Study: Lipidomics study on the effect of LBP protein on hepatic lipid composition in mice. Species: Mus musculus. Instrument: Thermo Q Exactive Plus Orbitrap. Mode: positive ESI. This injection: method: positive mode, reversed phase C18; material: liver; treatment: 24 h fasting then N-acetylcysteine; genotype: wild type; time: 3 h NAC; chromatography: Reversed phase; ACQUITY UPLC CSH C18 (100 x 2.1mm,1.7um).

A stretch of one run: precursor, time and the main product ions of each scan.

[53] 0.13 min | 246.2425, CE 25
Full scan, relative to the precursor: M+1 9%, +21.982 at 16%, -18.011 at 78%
117.1494 3
246.2426 100

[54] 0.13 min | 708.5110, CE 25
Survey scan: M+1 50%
110.9352 16
230.9722 13
400.2884 13
482.3997 13
495.2643 90
551.3246 100
603.4326 12
607.3903 81
663.4471 61

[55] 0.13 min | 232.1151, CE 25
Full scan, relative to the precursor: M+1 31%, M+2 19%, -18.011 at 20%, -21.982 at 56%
232.0902 5
232.1149 100
232.1406 4
232.1692 8

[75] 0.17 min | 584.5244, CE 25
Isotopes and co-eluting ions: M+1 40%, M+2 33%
89.0598 100
98.9961 28
133.0856 93
177.1119 39
195.9942 29
274.2368 32
301.2385 36
371.2230 41
436.3049 39
549.4879 62

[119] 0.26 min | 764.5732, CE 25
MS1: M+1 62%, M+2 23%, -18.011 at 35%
102.1280 100
164.1644 5
180.0197 5
181.1534 5
277.7047 5
307.9676 4
491.3702 7
623.4976 23

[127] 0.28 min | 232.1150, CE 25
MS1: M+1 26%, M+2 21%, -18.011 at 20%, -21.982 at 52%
93.0702 4
107.9850 3
173.0802 3
227.8244 7
232.1148 100

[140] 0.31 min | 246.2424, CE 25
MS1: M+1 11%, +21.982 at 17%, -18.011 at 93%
227.1164 10
246.2423 100

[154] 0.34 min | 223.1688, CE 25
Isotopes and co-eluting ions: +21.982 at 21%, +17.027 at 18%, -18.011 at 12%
81.0703 49
95.0858 67
119.0858 39
121.0644 42
159.0809 55
177.0921 39
187.1484 57
205.1576 42
206.9567 39
223.1679 100

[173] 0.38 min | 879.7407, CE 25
83.0863 5
577.5168 8
578.5214 15
579.5325 9
580.5371 15
597.4835 8
605.5408 4
606.5517 9
623.4973 8
879.7378 100

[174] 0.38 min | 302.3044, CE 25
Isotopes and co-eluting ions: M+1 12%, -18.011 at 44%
252.9846 2
302.3043 100

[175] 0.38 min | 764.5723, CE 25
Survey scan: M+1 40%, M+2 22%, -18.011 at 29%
102.1280 100
301.2216 18
342.3762 6
623.4985 24

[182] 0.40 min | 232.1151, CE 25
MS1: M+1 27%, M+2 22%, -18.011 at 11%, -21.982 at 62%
227.8291 5
232.1148 100

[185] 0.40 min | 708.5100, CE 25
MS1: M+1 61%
227.2114 16
227.2330 29
263.1898 16
301.2364 17
431.8043 14
441.4590 20
495.2672 73
551.3225 100
607.3929 94
663.4512 62

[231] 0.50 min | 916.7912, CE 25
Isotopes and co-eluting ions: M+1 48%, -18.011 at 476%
75.5441 85
75.9931 88
80.4256 76
98.2769 100
119.6566 87
125.1129 80
190.5583 91
556.9330 92

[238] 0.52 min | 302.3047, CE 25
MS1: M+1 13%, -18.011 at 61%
92.8862 3
168.0699 4
203.1781 3
302.3039 100

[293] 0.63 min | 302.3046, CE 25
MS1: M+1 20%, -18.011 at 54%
110.9395 3
228.7715 4
228.7936 4
285.0202 3
302.3041 100

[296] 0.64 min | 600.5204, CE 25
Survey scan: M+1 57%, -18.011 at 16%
89.0602 100
95.0856 54
133.0855 70
141.0128 39
285.2383 61
301.2244 100
313.2733 90
327.2516 43

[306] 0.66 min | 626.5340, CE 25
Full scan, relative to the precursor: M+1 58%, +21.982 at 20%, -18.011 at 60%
110.9433 29
152.6866 37
226.6718 100
301.2422 44
591.4957 42

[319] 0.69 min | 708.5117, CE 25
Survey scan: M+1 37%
495.2654 75
551.3310 100
607.3931 84
663.4536 68

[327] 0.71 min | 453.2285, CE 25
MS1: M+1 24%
102.1280 100
263.2406 4
357.2167 5

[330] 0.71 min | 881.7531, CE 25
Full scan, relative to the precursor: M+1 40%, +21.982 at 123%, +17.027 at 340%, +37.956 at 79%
301.2292 6
513.2190 6
577.5161 6
609.4067 6
881.7520 100

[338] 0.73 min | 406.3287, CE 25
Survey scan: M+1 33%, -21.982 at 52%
110.9367 15
144.8967 19
231.2729 22
332.8832 15
360.3206 100
378.8558 15
406.3274 85

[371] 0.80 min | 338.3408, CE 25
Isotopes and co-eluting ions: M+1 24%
88.1122 25
97.1011 36
114.0911 28
168.0551 19
301.2458 40
303.3034 30
321.3127 28
338.3387 100

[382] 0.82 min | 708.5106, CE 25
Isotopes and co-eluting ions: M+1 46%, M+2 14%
301.2081 13
301.2402 29
466.4067 13
494.2600 13
495.2670 70
495.3725 13
520.8526 13
551.3243 82
607.3927 100
663.4504 61

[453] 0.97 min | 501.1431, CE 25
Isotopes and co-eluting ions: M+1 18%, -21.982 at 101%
126.0220 18
159.0274 78
251.0352 13
365.1047 100
465.2698 5

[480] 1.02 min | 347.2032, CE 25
116.0532 1
118.0865 1
137.0453 1
229.0680 1
259.1668 1
275.1928 1
291.2150 1
301.2322 1
329.2139 1
347.2028 100

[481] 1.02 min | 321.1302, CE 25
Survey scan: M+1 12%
119.9245 3
120.0805 3
168.1012 1
219.1734 3
226.7734 2
226.7975 2
267.1334 1
301.2175 1
303.1642 1
321.1291 100

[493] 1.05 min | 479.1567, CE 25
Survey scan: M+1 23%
81.0573 3
120.0811 3
121.1011 3
122.9240 4
140.0678 3
185.9587 3
301.2153 4
336.2376 5
380.0569 3
479.1553 100

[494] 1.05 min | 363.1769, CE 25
122.0070 34
168.0340 40
210.0497 100
345.2072 42

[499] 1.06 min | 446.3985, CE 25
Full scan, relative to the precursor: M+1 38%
428.3984 1
446.4008 100
